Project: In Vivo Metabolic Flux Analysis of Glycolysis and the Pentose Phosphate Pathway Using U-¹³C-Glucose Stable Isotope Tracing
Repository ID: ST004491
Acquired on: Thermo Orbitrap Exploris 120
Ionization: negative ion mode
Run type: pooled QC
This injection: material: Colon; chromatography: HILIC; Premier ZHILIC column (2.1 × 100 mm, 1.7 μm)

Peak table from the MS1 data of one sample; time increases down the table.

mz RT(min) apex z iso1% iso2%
99.926 2.02 4.6e4 - - -
86.000 2.03 7.0e4 - - -
98.949 2.03 5.3e4 - - -
114.934 2.03 4.5e4 - - -
118.927 2.03 2.2e4 - - -
114.949 2.03 2.1e4 - - -
80.002 2.04 9.7e4 - - -
74.025 2.04 6.6e4 - - -
144.866 2.04 4.1e4 - - -
142.051 2.04 3.8e4 - - -
143.916 2.04 2.2e4 - - -
115.040 2.05 1.2e5 1 6 -
124.988 2.05 2.1e4 - - -
97.029 2.05 1.9e4 - - -
112.986 2.06 1.7e5 - - -
98.025 2.07 9.8e4 - - -
100.040 2.07 8.3e4 - - -
114.056 2.07 5.4e4 - - -
112.922 2.07 4.3e4 - - -
124.007 2.07 3.9e4 - - -
99.009 2.08 1.3e5 1 5 -
111.009 2.08 8.3e4 - - -
124.988 2.08 4.3e4 - - -
118.051 2.08 3.2e4 - - -
96.020 2.09 2.7e5 - - -
111.020 2.09 1.5e5 - - -
131.071 2.09 9.3e4 - - -
84.991 2.09 2.0e5 - - -
113.061 2.09 2.4e4 - - -
121.016 2.10 2.6e5 1 4 -
134.047 2.10 2.0e5 - - -
104.013 2.10 1.9e5 1 6 7
109.016 2.10 1.6e5 - - -
131.084 2.10 1.6e5 - - -
119.024 2.10 1.6e5 1 9 -
144.031 2.10 1.5e5 1 8 7
88.040 2.10 1.3e5 - - -
92.013 2.10 1.2e5 1 9 22
79.018 2.10 1.1e5 - - -
116.072 2.10 7.8e4 1 9 -
102.020 2.10 5.3e4 - - -
122.023 2.10 4.2e4 - - -
84.082 2.10 4.0e4 - - -
111.031 2.10 3.0e4 - - -
94.005 2.10 2.9e4 - - -
148.050 2.10 2.6e4 - - -
95.036 2.10 2.2e4 - - -
142.993 2.10 2.1e4 - - -
128.072 2.10 1.9e4 - - -
117.021 2.11 2.4e5 1 6 -
84.991 2.11 2.3e5 - - -
112.986 2.11 1.9e5 - - -
108.032 2.11 1.0e5 - - -
147.019 2.11 9.2e4 - - -
112.999 2.11 7.4e4 - - -
92.025 2.11 6.0e4 - - -
134.035 2.11 4.6e4 - - -
103.018 2.11 4.5e4 - - -
133.027 2.11 4.0e4 - - -
134.024 2.11 3.5e4 - - -
145.123 2.11 3.4e4 - - -
146.987 2.11 2.4e4 - - -
136.015 2.11 2.4e4 - - -
159.042 2.11 2.3e4 - - -
156.019 2.11 2.3e4 - - -
82.017 2.11 2.2e4 - - -
158.035 2.11 2.0e4 - - -
127.015 2.11 1.9e4 - - -
118.016 2.11 2.6e5 1 2 6
145.027 2.11 2.2e5 1 5 25
134.011 2.11 1.2e5 - - -
112.015 2.11 1.2e5 1 5 -
87.009 2.11 1.0e5 - - -
123.019 2.11 8.8e4 - - -
107.024 2.11 8.4e4 - - -
82.028 2.11 7.6e4 - - -
90.010 2.11 7.6e4 - - -
106.028 2.11 6.9e4 - - -
75.009 2.11 6.3e4 - - -
126.031 2.11 6.3e4 - - -
144.002 2.11 4.6e4 - - -
107.013 2.11 4.4e4 - - -
145.039 2.11 4.4e4 - - -
157.039 2.11 4.0e4 - - -
133.039 2.11 3.7e4 - - -
147.066 2.11 3.1e4 - - -
123.031 2.11 2.2e4 - - -
142.016 2.11 1.8e4 - - -
129.019 2.12 1.9e5 1 7 20
153.030 2.12 1.1e5 - - -
74.025 2.12 9.3e4 - - -
113.024 2.12 7.1e4 - - -
129.056 2.12 7.1e4 - - -
72.993 2.12 4.6e4 - - -
83.025 2.12 3.6e4 - - -
102.056 2.12 2.6e4 - - -
110.025 2.12 2.2e4 - - -
128.035 2.13 1.5e5 - - -
133.014 2.13 4.1e4 - - -
123.902 2.13 2.5e4 - - -
